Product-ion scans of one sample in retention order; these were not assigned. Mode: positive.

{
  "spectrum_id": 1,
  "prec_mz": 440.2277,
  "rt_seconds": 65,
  "peaks": [[102.059,36],[116.072,51],[130.044,32],[135.099,34],[173.092,74],[209.094,63],[231.073,33],[237.145,36],[239.933,45],[244.106,33],[251.116,51],[262.964,35],[265.193,44],[268.145,92],[269.916,36],[273.848,34],[282.013,36],[310.137,38],[312.159,44],[312.856,43],[313.888,35],[313.913,32],[317.363,41],[328.702,34],[328.893,39],[330.881,40],[368.986,53],[440.227,100]]
}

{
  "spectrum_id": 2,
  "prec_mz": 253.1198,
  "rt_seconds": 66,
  "peaks": [[105.005,20],[120.082,55],[121.086,45],[135.062,19],[146.060,19],[146.947,19],[153.915,35],[165.900,22],[166.087,27],[166.930,19],[177.915,27],[182.927,19],[183.912,30],[185.900,21],[195.908,20],[198.919,60],[200.928,26],[201.923,20],[202.943,21],[211.931,19],[212.929,20],[214.935,22],[216.936,49],[218.937,38],[231.936,38],[234.943,100],[236.947,47],[239.936,33]]
}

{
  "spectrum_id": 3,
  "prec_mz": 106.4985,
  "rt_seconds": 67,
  "peaks": [[97.990,100],[99.014,9]]
}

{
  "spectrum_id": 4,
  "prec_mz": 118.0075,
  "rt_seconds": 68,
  "peaks": [[91.055,100],[97.992,98],[114.967,83]]
}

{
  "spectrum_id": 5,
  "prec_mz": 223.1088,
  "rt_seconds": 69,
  "peaks": [[98.093,19],[103.058,21],[107.938,19],[109.036,21],[116.932,43],[117.934,18],[119.908,17],[120.080,100],[121.084,22],[125.969,20],[125.987,15],[127.039,15],[133.069,18],[134.943,16],[135.945,18],[136.954,15],[140.921,17],[153.970,20],[155.971,15],[158.968,18],[159.941,16],[164.981,18],[170.964,27],[174.962,17],[182.957,17],[183.978,20],[188.976,16],[191.917,16]]
}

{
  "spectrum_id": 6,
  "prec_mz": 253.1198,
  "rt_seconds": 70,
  "peaks": [[115.974,29],[120.082,73],[125.030,33],[131.020,28],[136.975,25],[145.950,32],[150.918,24],[151.907,36],[152.951,47],[152.988,25],[173.966,24],[174.970,27],[176.894,28],[182.938,27],[185.929,42],[198.916,84],[200.927,51],[203.916,25],[203.942,26],[208.932,27],[216.929,69],[218.937,83],[231.936,35],[232.922,32],[234.949,100],[236.881,33],[236.949,44],[248.956,38]]
}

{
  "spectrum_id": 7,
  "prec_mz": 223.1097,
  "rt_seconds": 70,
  "peaks": [[67.042,12],[96.935,10],[103.054,26],[116.935,23],[119.014,14],[120.081,100],[121.086,23],[134.941,31],[136.947,10],[138.967,11],[140.958,10],[140.984,15],[142.950,12],[145.952,11],[146.925,15],[152.953,23],[154.073,12],[155.996,14],[158.979,12],[160.942,10],[162.937,13],[165.078,9],[169.897,18],[170.976,12],[172.039,12],[180.954,10],[196.907,11],[215.957,13]]
}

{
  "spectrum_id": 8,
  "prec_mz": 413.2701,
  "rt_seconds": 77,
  "peaks": [[111.120,34],[115.084,33],[123.117,34],[224.170,35],[274.892,72],[286.125,38],[288.892,59],[299.928,33],[301.834,37],[303.070,36],[310.914,79],[311.881,34],[313.158,33],[316.851,51],[318.872,36],[326.293,38],[336.861,33],[339.227,36],[345.876,38],[350.878,35],[352.870,55],[361.865,34],[368.887,44],[370.887,100],[380.770,34],[388.891,56],[396.997,34],[397.866,33]]
}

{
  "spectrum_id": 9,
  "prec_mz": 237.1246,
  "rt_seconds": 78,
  "peaks": [[95.087,23],[107.048,31],[112.013,20],[117.074,32],[118.931,19],[120.082,65],[121.083,21],[129.059,21],[133.984,30],[144.071,26],[155.922,19],[156.920,26],[157.954,23],[165.022,22],[168.927,32],[175.117,23],[176.044,21],[177.912,26],[178.917,21],[179.114,19],[183.912,37],[191.948,24],[196.932,27],[198.925,38],[200.925,71],[200.950,21],[216.924,41],[218.935,100]]
}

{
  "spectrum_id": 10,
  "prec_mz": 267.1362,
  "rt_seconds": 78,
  "peaks": [[110.067,20],[115.084,20],[120.081,100],[125.055,24],[127.005,21],[132.904,23],[134.921,23],[134.941,46],[136.924,24],[142.986,26],[146.966,22],[153.072,20],[167.097,20],[184.897,20],[186.900,22],[194.909,20],[201.923,24],[202.945,25],[203.919,22],[215.054,20],[218.940,35],[225.146,21],[229.093,28],[236.949,35],[240.933,25],[246.903,24],[248.944,26],[249.104,23]]
}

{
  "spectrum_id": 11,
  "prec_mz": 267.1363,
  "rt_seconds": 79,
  "peaks": [[112.079,22],[116.930,20],[119.070,21],[120.082,100],[122.000,22],[129.104,34],[130.094,20],[141.025,21],[147.116,20],[158.098,30],[166.994,21],[168.926,20],[176.111,20],[176.897,21],[180.943,22],[184.062,20],[198.962,21],[201.933,22],[203.916,21],[205.120,19],[206.837,19],[207.099,22],[223.042,22],[227.931,22],[234.947,26],[237.948,20],[239.932,24],[246.907,22]]
}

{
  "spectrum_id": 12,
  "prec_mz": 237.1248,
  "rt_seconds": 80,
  "peaks": [[59.044,31],[102.021,37],[116.932,27],[120.079,100],[133.922,29],[134.944,33],[135.945,30],[146.120,37],[155.924,28],[158.094,27],[159.006,36],[160.922,39],[163.963,36],[173.931,34],[178.922,28],[180.943,28],[182.938,29],[191.920,36],[191.942,35],[194.927,37],[195.115,32],[199.912,32],[200.934,84],[205.928,38],[213.932,38],[218.937,73],[219.938,28],[234.948,66]]
}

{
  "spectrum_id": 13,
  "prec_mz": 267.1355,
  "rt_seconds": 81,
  "peaks": [[103.054,18],[107.048,16],[115.027,17],[118.949,29],[120.082,100],[121.079,37],[129.112,17],[130.085,17],[142.076,17],[144.078,17],[158.102,26],[163.090,22],[173.934,16],[176.897,20],[180.114,17],[180.951,17],[200.930,31],[213.918,17],[220.021,19],[220.931,20],[221.920,17],[222.932,17],[236.947,45],[237.945,19],[238.880,16],[247.936,17],[249.946,23],[254.956,24]]
}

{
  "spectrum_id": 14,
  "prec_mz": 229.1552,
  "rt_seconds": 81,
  "peaks": [[97.969,31],[114.918,32],[116.072,31],[116.930,59],[117.937,41],[122.949,35],[122.996,34],[134.937,33],[135.938,38],[136.052,31],[140.961,34],[145.090,36],[155.920,40],[156.936,37],[158.972,36],[160.942,32],[165.985,32],[173.931,42],[174.964,32],[176.984,31],[182.938,100],[183.032,40],[194.909,31],[196.929,38],[200.947,57],[201.948,36],[202.107,39],[203.936,32]]
}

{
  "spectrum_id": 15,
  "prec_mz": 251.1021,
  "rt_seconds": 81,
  "peaks": [[97.994,24],[107.979,24],[112.089,33],[116.936,28],[117.978,28],[121.081,24],[155.924,23],[162.936,43],[172.013,24],[173.930,30],[176.945,37],[180.927,25],[180.965,25],[182.944,25],[185.932,24],[186.905,30],[198.914,24],[198.965,25],[200.949,73],[203.014,24],[210.930,23],[212.053,24],[214.970,29],[216.928,59],[229.923,32],[232.974,23],[234.943,100],[248.944,23]]
}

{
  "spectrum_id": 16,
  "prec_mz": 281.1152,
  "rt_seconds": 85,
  "peaks": [[91.051,25],[97.041,29],[101.952,25],[103.054,37],[110.076,26],[115.016,28],[120.082,100],[121.088,24],[129.070,24],[130.067,25],[132.979,24],[152.954,41],[166.088,26],[169.941,25],[172.078,27],[175.091,43],[180.919,23],[183.946,26],[184.046,24],[187.104,25],[196.949,27],[200.080,26],[206.888,29],[227.118,29],[228.927,26],[238.919,28],[269.922,29],[277.917,31]]
}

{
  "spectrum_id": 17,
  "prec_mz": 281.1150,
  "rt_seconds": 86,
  "peaks": [[102.045,22],[119.048,23],[120.081,100],[121.088,24],[136.075,24],[146.058,24],[162.034,27],[170.066,24],[177.909,27],[184.156,23],[186.924,23],[196.943,23],[200.072,23],[202.937,24],[204.921,23],[215.893,53],[216.900,23],[221.929,23],[222.030,23],[227.892,23],[230.925,24],[237.932,24],[239.939,24],[241.959,27],[262.884,27],[269.916,27],[270.911,23],[274.863,26]]
}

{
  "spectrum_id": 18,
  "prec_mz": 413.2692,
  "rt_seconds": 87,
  "peaks": [[225.098,31],[250.926,36],[257.219,30],[259.116,33],[261.878,30],[281.916,32],[288.940,32],[290.915,31],[306.057,36],[306.123,35],[314.842,34],[316.839,30],[318.105,42],[323.899,32],[324.659,32],[326.364,30],[327.891,36],[334.862,48],[336.885,41],[341.234,48],[350.871,32],[352.875,100],[355.866,30],[370.888,46],[374.875,52],[388.910,32],[389.059,37],[397.854,42]]
}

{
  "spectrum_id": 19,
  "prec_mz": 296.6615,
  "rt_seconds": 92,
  "peaks": [[97.029,23],[102.054,21],[110.094,23],[120.082,100],[121.107,23],[129.107,38],[136.075,29],[147.116,43],[155.088,22],[158.931,24],[166.087,54],[208.909,22],[214.923,33],[231.115,48],[235.951,23],[239.929,22],[240.139,24],[240.939,22],[247.104,28],[252.937,21],[257.246,22],[259.907,24],[260.084,21],[267.906,22],[269.913,28],[276.949,21],[278.908,49],[288.899,22]]
}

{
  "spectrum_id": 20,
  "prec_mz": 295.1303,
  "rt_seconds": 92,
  "peaks": [[98.982,34],[102.055,31],[112.087,70],[120.080,100],[124.038,33],[127.129,31],[129.107,32],[134.945,90],[142.107,30],[148.059,31],[152.054,30],[157.005,31],[166.089,36],[172.904,35],[180.919,36],[183.032,38],[197.908,31],[198.926,32],[211.106,32],[213.920,32],[223.941,34],[225.902,31],[231.891,35],[232.937,32],[260.917,38],[267.903,37],[271.918,37],[278.907,34]]
}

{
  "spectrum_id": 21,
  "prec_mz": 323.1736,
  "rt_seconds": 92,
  "peaks": [[113.074,56],[120.080,57],[162.933,36],[165.048,35],[166.088,100],[180.950,76],[187.009,34],[197.111,35],[212.920,35],[218.859,34],[223.090,36],[227.109,41],[234.902,42],[237.077,33],[239.890,34],[242.886,49],[243.114,52],[250.053,37],[255.877,33],[260.042,35],[260.139,39],[271.908,34],[272.908,46],[281.081,35],[290.903,33],[300.896,34],[306.145,49],[307.145,65]]
}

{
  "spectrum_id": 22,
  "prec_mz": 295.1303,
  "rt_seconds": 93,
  "peaks": [[103.054,21],[104.053,32],[109.992,16],[120.082,100],[130.113,17],[132.892,21],[158.931,16],[159.936,20],[172.065,20],[176.897,16],[176.942,33],[177.101,18],[188.022,16],[193.077,22],[195.908,16],[197.894,16],[201.053,16],[208.934,17],[224.889,16],[242.876,18],[242.904,19],[243.913,18],[253.917,21],[260.893,16],[260.927,20],[269.927,16],[271.914,19],[278.902,33]]
}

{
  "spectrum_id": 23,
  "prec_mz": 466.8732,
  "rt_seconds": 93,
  "peaks": [[138.062,31],[155.078,29],[238.133,30],[262.133,30],[274.889,58],[274.912,31],[294.911,32],[297.003,34],[311.888,30],[317.204,30],[321.900,30],[328.825,30],[330.411,33],[331.213,32],[335.870,30],[337.094,29],[337.854,32],[339.209,31],[350.861,32],[352.878,82],[354.385,31],[359.370,34],[370.379,31],[370.884,100],[388.897,39],[389.813,31],[428.369,36],[438.816,30]]
}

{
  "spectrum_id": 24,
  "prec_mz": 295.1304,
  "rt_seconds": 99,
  "peaks": [[101.950,10],[103.054,13],[110.071,11],[120.082,100],[121.082,11],[122.092,11],[145.974,11],[147.111,18],[166.088,16],[167.085,10],[169.058,12],[169.923,10],[170.964,12],[197.888,13],[200.117,12],[206.880,11],[217.099,13],[233.904,12],[237.948,10],[248.953,17],[251.923,12],[260.901,11],[261.949,13],[269.916,11],[270.911,11],[273.031,11],[278.904,18],[289.905,11]]
}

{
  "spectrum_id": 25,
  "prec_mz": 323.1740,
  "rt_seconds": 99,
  "peaks": [[102.075,27],[113.071,77],[116.092,31],[120.081,100],[121.082,28],[134.941,32],[147.072,31],[166.092,27],[167.087,27],[176.082,32],[183.086,28],[201.033,32],[213.932,30],[216.133,32],[221.088,29],[229.056,29],[242.074,28],[246.869,31],[261.923,26],[269.918,30],[277.921,31],[288.121,27],[288.916,33],[297.896,30],[299.908,30],[300.912,28],[302.921,26],[304.930,28]]
}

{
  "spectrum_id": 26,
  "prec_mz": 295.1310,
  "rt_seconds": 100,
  "peaks": [[98.026,12],[120.082,100],[125.998,11],[134.946,24],[152.952,13],[166.085,10],[186.911,13],[204.024,11],[205.066,11],[210.921,13],[212.926,13],[215.891,11],[221.929,13],[223.048,12],[226.953,13],[230.934,12],[236.927,14],[240.132,13],[243.146,12],[247.905,13],[260.921,16],[261.891,13],[264.856,11],[266.072,15],[268.920,14],[269.926,11],[273.890,16],[278.899,16]]
}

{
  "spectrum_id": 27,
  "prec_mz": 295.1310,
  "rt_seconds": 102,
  "peaks": [[102.056,30],[107.087,33],[112.087,32],[120.081,100],[121.081,48],[139.049,31],[152.996,32],[155.088,36],[166.088,65],[191.923,34],[206.050,35],[206.889,49],[212.923,29],[229.041,31],[230.934,35],[231.930,30],[243.914,35],[252.912,33],[260.930,30],[261.939,36],[263.895,35],[265.089,29],[265.936,35],[266.904,34],[267.925,32],[269.928,29],[271.121,34],[278.898,34]]
}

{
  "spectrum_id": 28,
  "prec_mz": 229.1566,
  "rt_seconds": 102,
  "peaks": [[98.057,40],[100.958,50],[106.072,48],[110.071,50],[116.068,93],[118.940,53],[133.922,48],[134.941,50],[146.913,66],[146.969,52],[147.925,43],[151.018,65],[163.978,48],[167.929,40],[168.908,49],[170.966,43],[176.926,47],[176.983,77],[178.913,56],[182.937,43],[186.962,39],[193.944,56],[194.909,56],[194.996,48],[200.948,100],[212.924,59],[223.953,43],[226.087,48]]
}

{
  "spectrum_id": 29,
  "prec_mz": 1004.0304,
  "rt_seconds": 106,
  "peaks": [[696.736,14],[711.677,16],[755.179,22],[786.122,18],[790.642,16],[843.612,24],[861.083,15],[872.050,26],[880.138,10],[915.348,16],[932.285,5],[944.002,100],[944.166,14],[944.997,75],[945.598,7],[945.990,16],[946.032,18],[948.623,8],[949.917,11],[962.033,15]]
}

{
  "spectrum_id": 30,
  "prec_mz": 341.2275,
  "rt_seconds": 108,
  "peaks": [[110.073,100],[114.049,29],[156.076,43],[212.140,33],[232.136,29],[244.931,30],[252.878,32],[254.177,35],[256.897,29],[261.086,32],[261.909,30],[262.871,32],[262.931,46],[264.153,32],[276.171,35],[280.058,29],[280.163,42],[290.902,50],[291.897,29],[298.894,39],[299.893,35],[299.902,48],[300.903,43],[301.903,32],[305.888,32],[308.890,32],[309.878,30],[322.892,30]]
}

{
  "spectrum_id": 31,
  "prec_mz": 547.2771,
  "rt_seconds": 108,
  "peaks": [[101.072,100],[131.972,51],[173.128,87],[201.123,92],[212.107,80],[213.089,89],[218.150,63],[241.085,67],[271.154,43],[301.012,46],[313.120,49],[330.139,45],[332.908,45],[371.184,47],[378.362,59],[404.387,54],[408.178,45],[408.874,51],[409.341,52],[433.513,60],[434.168,63],[439.162,52],[441.192,44],[441.769,60],[445.453,55],[448.365,49],[458.813,60],[514.283,45]]
}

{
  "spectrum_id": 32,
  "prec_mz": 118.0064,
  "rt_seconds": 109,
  "peaks": [[97.990,100],[98.586,12]]
}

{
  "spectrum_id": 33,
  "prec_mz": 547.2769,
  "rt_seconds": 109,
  "peaks": [[101.071,35],[115.957,24],[150.049,27],[163.042,29],[173.130,73],[174.131,28],[201.120,24],[219.154,29],[230.134,34],[233.132,30],[241.092,67],[260.110,24],[282.902,31],[311.141,26],[312.113,41],[329.149,100],[329.191,41],[330.127,31],[330.153,24],[347.166,38],[384.152,26],[388.894,27],[398.815,28],[410.888,30],[428.868,24],[447.868,32],[451.527,31],[452.822,37]]
}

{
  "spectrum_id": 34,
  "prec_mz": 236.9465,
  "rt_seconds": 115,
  "peaks": [[114.106,43],[117.034,34],[135.032,49],[138.088,49],[148.975,39],[150.957,35],[153.947,39],[160.911,39],[165.920,53],[167.913,37],[167.988,54],[168.923,41],[177.949,48],[182.910,45],[182.935,37],[183.070,41],[183.938,44],[186.939,49],[194.909,33],[198.941,52],[200.928,34],[201.946,41],[216.929,40],[218.936,76],[220.931,33],[231.022,41],[234.958,41],[236.948,100]]
}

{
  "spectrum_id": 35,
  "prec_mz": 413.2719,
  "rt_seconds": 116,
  "peaks": [[161.043,54],[177.164,52],[195.071,60],[203.919,57],[227.124,54],[241.882,52],[269.920,57],[284.874,66],[288.875,63],[289.915,57],[306.900,65],[307.001,65],[312.884,79],[314.853,62],[315.173,55],[315.848,71],[316.856,100],[322.926,53],[332.850,62],[337.889,51],[347.896,56],[352.867,95],[353.849,75],[356.358,54],[360.870,53],[368.948,56],[370.891,70],[406.820,57]]
}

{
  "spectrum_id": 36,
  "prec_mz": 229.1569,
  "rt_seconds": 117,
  "peaks": [[110.072,33],[117.935,31],[118.967,34],[121.950,32],[138.965,31],[141.962,37],[143.949,33],[145.107,31],[146.915,33],[153.025,33],[164.925,38],[165.939,36],[173.937,36],[176.981,100],[182.944,39],[183.113,39],[183.951,31],[188.971,33],[188.990,32],[191.939,80],[194.911,62],[197.178,44],[200.946,31],[202.940,37],[202.960,32],[212.926,33],[213.923,44],[226.920,42]]
}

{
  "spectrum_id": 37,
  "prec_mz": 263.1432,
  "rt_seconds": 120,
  "peaks": [[102.061,40],[115.974,53],[134.981,52],[144.001,91],[146.981,43],[164.961,47],[171.961,40],[174.964,42],[180.058,42],[183.975,44],[198.923,48],[200.921,41],[202.968,44],[203.911,49],[206.900,48],[207.043,43],[212.964,41],[218.940,39],[219.935,86],[222.926,45],[230.934,100],[231.927,41],[237.041,41],[238.913,41],[238.945,56],[244.939,84],[246.939,68],[248.106,49]]
}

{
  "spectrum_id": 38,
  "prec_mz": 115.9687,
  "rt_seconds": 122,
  "peaks": [[97.994,100]]
}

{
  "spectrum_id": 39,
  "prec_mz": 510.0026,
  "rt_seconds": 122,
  "peaks": [[181.077,39],[204.084,46],[248.937,39],[279.139,32],[311.115,35],[365.075,29],[370.858,38],[370.893,100],[379.291,56],[392.864,38],[393.855,29],[393.931,38],[398.462,41],[404.427,33],[405.869,54],[407.366,42],[414.880,32],[416.853,29],[425.963,48],[435.047,41],[439.179,31],[450.897,48],[451.345,33],[456.305,41],[463.840,30],[468.816,30],[472.824,33],[478.671,30]]
}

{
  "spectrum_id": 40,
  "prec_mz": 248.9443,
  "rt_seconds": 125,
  "peaks": [[100.990,38],[103.054,48],[117.928,42],[118.920,40],[133.977,40],[134.051,35],[139.093,37],[140.921,45],[154.046,35],[158.928,38],[162.904,35],[167.123,38],[169.917,40],[182.892,35],[191.942,100],[192.911,35],[194.912,37],[195.143,36],[195.917,39],[197.922,46],[200.953,60],[204.004,40],[212.922,38],[213.920,42],[230.931,87],[232.963,38],[236.952,43],[248.943,96]]
}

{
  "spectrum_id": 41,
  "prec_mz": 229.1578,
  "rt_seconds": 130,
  "peaks": [[97.968,86],[97.992,58],[113.033,53],[116.069,93],[132.084,72],[141.943,56],[144.000,47],[145.933,100],[147.918,53],[153.997,48],[155.922,76],[158.972,49],[159.091,47],[159.972,57],[160.939,51],[163.940,78],[165.012,48],[166.922,65],[176.984,89],[178.949,55],[184.954,54],[191.945,50],[192.972,51],[197.080,58],[200.949,78],[201.943,50],[202.954,58],[212.919,93]]
}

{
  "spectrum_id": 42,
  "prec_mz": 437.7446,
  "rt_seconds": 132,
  "peaks": [[99.063,49],[120.049,46],[127.087,48],[129.104,46],[252.137,100],[286.152,56],[291.870,43],[299.904,47],[306.896,45],[311.871,50],[312.180,46],[312.931,44],[323.097,71],[330.918,46],[331.222,87],[332.912,43],[339.851,49],[341.890,45],[352.144,46],[359.868,60],[364.049,51],[366.875,48],[368.142,46],[370.058,43],[375.368,46],[377.325,49],[378.861,51],[388.341,43]]
}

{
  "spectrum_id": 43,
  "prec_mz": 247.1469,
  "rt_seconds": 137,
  "peaks": [[115.086,28],[118.062,25],[146.063,100],[146.971,32],[162.939,26],[164.088,30],[164.930,27],[172.029,31],[175.927,23],[180.959,48],[188.073,35],[189.073,26],[194.982,26],[200.943,27],[201.943,24],[203.922,24],[211.992,28],[212.914,30],[213.944,28],[220.949,32],[221.928,37],[222.941,52],[228.936,35],[230.933,53],[232.012,24],[236.119,26],[243.935,27],[244.172,32]]
}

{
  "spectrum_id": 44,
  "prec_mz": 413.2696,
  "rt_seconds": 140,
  "peaks": [[115.088,39],[129.102,45],[144.095,46],[154.061,41],[246.891,47],[274.900,64],[280.881,54],[292.903,100],[307.018,41],[309.822,39],[310.930,54],[312.113,39],[312.919,50],[316.853,41],[316.931,43],[318.858,43],[318.894,52],[320.384,48],[325.851,42],[332.870,72],[332.930,46],[334.867,40],[342.888,51],[352.879,42],[356.892,42],[367.860,54],[370.892,76],[371.881,49]]
}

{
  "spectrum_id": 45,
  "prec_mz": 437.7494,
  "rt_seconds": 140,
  "peaks": [[127.087,77],[133.103,28],[155.080,100],[249.129,29],[252.153,37],[262.884,26],[262.923,29],[276.125,26],[288.896,26],[297.734,35],[300.860,30],[317.186,29],[322.200,26],[323.867,27],[328.937,38],[330.845,30],[338.377,35],[347.825,31],[357.919,33],[360.386,27],[366.872,28],[368.870,30],[376.386,29],[385.874,27],[388.855,27],[390.155,27],[390.863,28],[422.859,27]]
}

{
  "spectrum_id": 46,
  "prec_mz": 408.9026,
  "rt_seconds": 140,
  "peaks": [[116.092,45],[132.106,42],[143.999,43],[172.117,39],[263.875,43],[270.126,44],[292.230,62],[298.909,67],[299.894,40],[310.894,43],[314.657,46],[317.222,49],[319.918,40],[320.901,41],[329.887,43],[338.905,45],[341.905,48],[343.987,57],[349.885,47],[355.866,40],[357.355,45],[359.257,83],[362.395,45],[370.881,100],[371.882,41],[377.252,40],[384.913,41],[388.914,55]]
}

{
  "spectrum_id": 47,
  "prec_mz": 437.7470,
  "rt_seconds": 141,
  "peaks": [[127.085,100],[132.111,49],[155.080,54],[167.123,40],[280.934,40],[284.186,52],[306.903,42],[310.375,41],[312.683,43],[315.862,41],[322.886,50],[323.888,56],[329.829,42],[340.971,46],[346.820,47],[356.839,41],[356.978,50],[358.886,44],[361.880,62],[366.856,47],[370.877,44],[372.841,49],[375.854,50],[384.288,55],[395.337,44],[401.016,42],[412.156,42],[427.155,40]]
}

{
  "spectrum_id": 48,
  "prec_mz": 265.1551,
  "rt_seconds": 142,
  "peaks": [[102.055,15],[103.054,27],[109.032,17],[110.067,17],[116.934,18],[120.078,100],[121.083,41],[132.904,15],[134.941,16],[136.854,17],[147.911,18],[148.956,18],[150.910,16],[160.992,20],[170.136,15],[173.929,15],[178.925,16],[180.924,17],[181.924,23],[185.908,19],[186.924,18],[188.976,15],[195.911,16],[209.919,19],[214.920,16],[232.919,16],[234.952,16],[246.913,21]]
}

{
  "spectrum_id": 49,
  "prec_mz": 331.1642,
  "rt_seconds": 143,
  "peaks": [[100.992,40],[101.106,33],[157.027,38],[165.926,37],[168.122,37],[174.099,39],[190.970,40],[196.082,42],[204.039,34],[219.913,51],[232.928,57],[255.104,100],[260.061,38],[265.948,39],[268.904,42],[269.921,35],[271.173,34],[273.886,38],[277.917,36],[281.900,44],[285.072,34],[290.142,35],[292.891,36],[296.197,36],[298.902,38],[299.897,34],[305.886,37],[307.894,39]]
}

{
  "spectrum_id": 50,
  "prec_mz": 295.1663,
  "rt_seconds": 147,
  "peaks": [[97.992,62],[119.044,33],[120.058,32],[120.081,65],[123.043,37],[134.947,35],[136.078,100],[149.990,38],[152.952,54],[157.112,35],[178.906,33],[186.932,34],[189.017,31],[203.948,33],[206.891,33],[214.075,36],[215.896,33],[224.901,38],[230.928,38],[233.038,36],[243.913,34],[260.895,51],[261.925,48],[264.914,39],[268.907,36],[269.930,33],[270.918,42],[279.928,32]]
}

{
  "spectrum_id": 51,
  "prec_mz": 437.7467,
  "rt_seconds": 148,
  "peaks": [[126.053,15],[127.087,71],[128.090,30],[155.082,100],[195.118,23],[244.133,14],[252.140,21],[283.180,16],[297.167,13],[301.862,18],[310.123,14],[328.879,13],[329.854,16],[329.908,13],[331.218,15],[346.857,15],[349.196,13],[351.976,14],[353.217,18],[366.887,13],[378.195,13],[378.873,14],[380.240,28],[386.887,16],[392.867,13],[396.898,22],[409.232,14],[429.256,15]]
}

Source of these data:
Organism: Homo sapiens
Acquired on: maXis
Method: maXis qTOF, positive mode
Material: sputum
Clinical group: cystic fibrosis
Extract: ethyl acetate then methanol
Title: 4y longitudinal
Keywords: cystic fibrosis, sputum
